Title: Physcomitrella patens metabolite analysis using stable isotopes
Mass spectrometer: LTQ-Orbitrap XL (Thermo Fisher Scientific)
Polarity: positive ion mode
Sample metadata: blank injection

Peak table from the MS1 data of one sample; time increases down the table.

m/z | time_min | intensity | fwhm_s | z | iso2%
496.422 | 53.98 | 1.7e4 | 44 | 1 | -
457.351 | 54.03 | 9.6e3 | 62 | 1 | -
776.270 | 54.03 | 4.8e3 | 56 | - | -
452.395 | 54.07 | 1.0e4 | 68 | 1 | -
632.438 | 54.07 | 6.3e3 | 15 | - | -
422.385 | 54.22 | 7.5e3 | 71 | 1 | -
413.324 | 54.22 | 5.7e3 | 65 | - | -
338.342 | 54.57 | 4.0e4 | 36 | 1 | -
421.330 | 54.57 | 9.0e3 | 115 | - | -
399.348 | 54.57 | 6.7e3 | 112 | 1 | -
1015.304 | 54.57 | 5.2e3 | 138 | - | -
466.411 | 54.77 | 6.4e3 | 80 | 1 | -
369.298 | 55.16 | 5.9e3 | 26 | - | -
905.828 | 55.16 | 5.7e3 | 342 | - | -
881.479 | 55.26 | 1.8e4 | 263 | - | -
388.315 | 55.26 | 1.4e4 | 60 | - | -
1001.288 | 55.26 | 6.2e3 | 147 | - | -
941.284 | 55.26 | 5.3e3 | 146 | - | -
700.271 | 55.26 | 5.2e3 | 57 | - | -
879.813 | 55.26 | 4.9e3 | 266 | - | -
853.251 | 55.30 | 6.3e4 | 160 | - | -
960.664 | 55.30 | 4.3e4 | 35 | 1 | 16
1234.364 | 55.30 | 4.1e4 | 257 | 1 | 92
938.287 | 55.30 | 1.8e4 | 80 | - | -
965.619 | 55.30 | 1.5e4 | 38 | 1 | 15
1308.383 | 55.30 | 1.4e4 | 207 | 1 | 105
1012.306 | 55.30 | 1.3e4 | 162 | 1 | -
702.215 | 55.30 | 1.1e4 | 35 | 1 | 31
1087.326 | 55.30 | 1.0e4 | 260 | - | -
1162.344 | 55.30 | 8.5e3 | 224 | - | -
1312.381 | 55.30 | 6.6e3 | 178 | 1 | -
716.231 | 55.30 | 5.5e3 | 35 | 1 | -
1089.324 | 55.30 | 5.3e3 | 170 | - | -
698.274 | 55.59 | 2.1e4 | 52 | 1 | -
686.255 | 55.59 | 1.6e4 | 60 | - | -
705.188 | 55.59 | 1.0e4 | 54 | 1 | 33
646.518 | 55.59 | 5.0e3 | 85 | - | -
685.259 | 55.74 | 2.9e4 | 52 | - | -
687.256 | 55.84 | 5.7e3 | 57 | 1 | -
776.258 | 55.84 | 4.9e3 | 55 | - | -
599.453 | 55.98 | 1.9e4 | 68 | - | -
327.254 | 55.98 | 1.6e4 | 54 | - | -
1100.714 | 55.98 | 9.0e3 | 16 | - | -
486.372 | 55.98 | 8.0e3 | 83 | - | -
777.206 | 55.98 | 7.7e3 | 44 | - | -
869.461 | 55.98 | 7.5e3 | 80 | - | -
657.506 | 55.98 | 7.4e3 | 60 | - | -
1083.688 | 55.98 | 6.4e3 | 36 | - | -
1122.648 | 56.02 | 3.5e4 | 34 | - | -
924.272 | 56.02 | 2.3e4 | 102 | 1 | 57
1295.368 | 56.02 | 1.6e4 | 146 | 1 | -
470.421 | 56.02 | 1.5e4 | 146 | - | -
939.288 | 56.02 | 1.4e4 | 71 | 1 | -
798.611 | 56.02 | 1.1e4 | 34 | 1 | -
1160.345 | 56.02 | 9.8e3 | 252 | - | -
682.636 | 56.02 | 9.2e3 | 81 | - | -
1081.613 | 56.02 | 9.0e3 | 22 | - | -
455.330 | 56.02 | 7.8e3 | 93 | 1 | -
1239.360 | 56.02 | 7.0e3 | 221 | 1 | -
699.517 | 56.02 | 5.5e3 | 57 | - | -
792.672 | 56.02 | 4.9e3 | 314 | 1 | -
804.266 | 56.07 | 6.5e4 | 41 | 1 | 41
855.247 | 56.07 | 9.5e3 | 124 | 1 | -
790.273 | 56.07 | 6.8e3 | 41 | - | -
776.280 | 56.07 | 5.2e3 | 33 | 1 | 59
781.190 | 56.11 | 4.1e4 | 41 | 1 | 32
519.140 | 56.11 | 1.2e4 | 36 | 1 | 23
503.109 | 56.11 | 1.1e4 | 36 | - | -
415.044 | 56.11 | 8.8e3 | 47 | - | -
776.269 | 56.11 | 8.5e3 | 27 | 1 | 75
776.197 | 56.11 | 8.3e3 | 35 | 1 | 56
817.261 | 56.11 | 6.2e3 | 53 | 1 | -
776.170 | 56.11 | 5.0e3 | 33 | 1 | -
776.310 | 56.11 | 4.7e3 | 19 | - | -
777.213 | 56.20 | 9.8e3 | 24 | - | -
790.227 | 56.20 | 8.6e3 | 11 | 1 | 40
776.290 | 56.25 | 4.7e3 | 30 | 1 | -
297.083 | 56.34 | 1.9e4 | 35 | - | -
445.121 | 56.38 | 6.1e4 | 38 | 1 | 15
223.064 | 56.38 | 2.8e4 | 19 | - | -
611.170 | 56.38 | 2.6e4 | 16 | 1 | 22
656.228 | 56.38 | 2.1e4 | 16 | 1 | 24
593.159 | 56.38 | 1.8e4 | 16 | 1 | 20
632.189 | 56.38 | 1.6e4 | 16 | 1 | -
633.152 | 56.38 | 1.3e4 | 16 | 1 | 32
355.071 | 56.38 | 1.2e4 | 33 | 1 | -
446.120 | 56.38 | 1.2e4 | 35 | - | -
389.113 | 56.38 | 7.5e3 | 35 | - | -
429.090 | 56.38 | 7.2e3 | 41 | - | -
241.075 | 56.38 | 6.1e3 | 14 | - | -
680.482 | 56.43 | 6.1e4 | 50 | 1 | 9
708.513 | 56.43 | 3.4e4 | 41 | - | -
904.826 | 56.43 | 2.6e4 | 348 | - | -
763.520 | 56.43 | 1.4e4 | 41 | - | -
696.504 | 56.43 | 1.0e4 | 47 | - | -
592.543 | 56.43 | 8.6e3 | 33 | 1 | -
962.681 | 56.43 | 7.1e3 | 41 | - | -
1283.884 | 56.43 | 5.6e3 | 28 | 1 | -
614.525 | 56.43 | 4.6e3 | 22 | - | -
796.595 | 56.47 | 7.3e3 | 31 | 1 | -
